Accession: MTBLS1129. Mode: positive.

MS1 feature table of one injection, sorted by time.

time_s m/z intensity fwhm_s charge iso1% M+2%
404 494.360 1.3e4 2 1 25 -
404 634.450 8.2e3 5 1 37 -
405 538.347 9.5e3 6 1 20 -
405 496.339 6.4e3 4 - - -
406 590.424 1.1e4 5 1 35 -
406 128.018 6.0e3 30 - - -
406 406.263 5.1e3 10 1 28 -
407 371.767 5.8e3 22 - - -
407 158.026 2.6e4 65 - - -
407 546.399 1.1e4 5 1 28 -
407 512.303 1.0e4 6 - - -
407 255.945 5.0e3 4 - - -
408 405.259 1.9e4 20 - - -
408 677.337 7.4e3 3 1 42 -
408 625.388 6.1e3 9 - - -
408 485.233 5.9e3 3 - - -
408 217.104 5.7e3 5 - - -
408 264.644 5.2e3 2 - - -
408 143.996 1.0e4 30 - - -
408 167.012 7.9e3 30 - - -
408 759.568 7.1e3 29 - - -
408 560.384 5.4e3 4 - - -
408 507.326 5.2e3 3 - - -
408 494.324 1.2e4 4 - - -
408 502.372 6.4e3 4 1 28 -
409 536.370 2.6e4 5 - - -
409 644.375 2.0e4 5 1 28 -
409 110.008 1.1e4 30 - - -
409 341.664 5.4e3 5 - - -
409 255.942 5.1e3 6 - - -
409 463.300 5.4e3 5 - - -
410 558.351 5.5e3 7 - - -
410 419.272 5.1e3 5 - - -
410 533.386 9.7e3 17 - - -
410 447.217 2.0e4 4 1 19 -
410 428.584 8.7e3 3 - - -
410 470.233 6.6e3 3 - - -
411 452.530 4.1e4 3 1 6 -
411 450.352 1.6e4 3 - - -
411 280.297 1.0e4 3 - - -
411 452.699 6.1e3 3 - - -
411 491.263 5.2e3 2 - - -
411 722.514 5.2e3 5 1 48 -
411 245.635 3.8e4 4 2 30 -
411 523.235 5.6e3 7 - - -
411 313.274 8.6e3 8 1 22 -
411 496.371 7.9e3 3 1 20 -
412 494.358 1.0e4 3 1 26 -
412 209.188 9.8e3 3 1 18 -
412 306.172 8.3e3 3 - - -
412 265.146 7.0e3 3 - - -
412 191.178 5.6e3 4 - - -
412 290.194 5.1e3 3 1 33 -
412 507.267 6.4e3 8 - - -
413 504.305 4.1e4 3 1 22 -
413 260.641 3.3e4 4 2 30 -
413 285.241 1.5e4 4 1 19 -
413 477.228 1.3e4 4 - - -
413 482.546 7.7e3 3 - - -
413 354.279 6.6e3 6 - - -
413 450.285 5.0e3 3 - - -
414 375.249 1.7e4 4 1 20 -
414 437.219 6.6e3 3 - - -
414 490.331 2.4e4 4 - - -
414 353.269 2.0e4 3 - - -
414 562.327 7.8e3 4 1 28 -
414 524.602 2.3e4 3 - - -
414 608.323 1.4e4 4 1 37 9
414 506.358 5.7e3 5 - - -
414 323.636 5.0e3 4 - - -
415 627.537 5.7e3 5 1 41 -
415 400.375 7.3e3 3 1 27 -
415 472.358 5.2e3 11 - - -
416 144.982 9.5e3 41 - - -
416 371.264 1.4e4 16 2 44 -
416 614.365 1.3e4 4 1 29 -
416 277.216 1.1e4 4 1 20 -
416 165.989 9.8e3 70 - - -
416 343.287 7.2e3 16 2 46 -
416 450.291 5.3e3 6 - - -
417 413.271 5.1e3 15 - - -
417 315.162 5.0e3 3 1 26 -
417 399.770 1.1e4 29 2 43 -
417 115.963 8.8e3 43 - - -
417 134.117 5.2e3 31 - - -
417 478.328 2.2e4 5 1 24 -
417 140.998 1.4e4 31 - - -
417 225.911 9.7e3 28 1 16 -
417 100.956 7.3e3 65 - - -
417 428.336 6.0e3 8 - - -
417 69.994 5.1e3 41 - - -
418 487.213 9.6e3 4 1 25 -
418 217.104 6.0e3 9 - - -
418 244.110 6.0e3 3 - - -
418 627.528 5.4e3 5 1 43 -
418 309.203 2.0e4 3 - - -
418 471.247 1.2e4 5 - - -
418 480.404 9.8e3 4 1 32 -
418 234.037 5.4e3 3 - - -
418 627.536 5.1e3 3 1 46 -
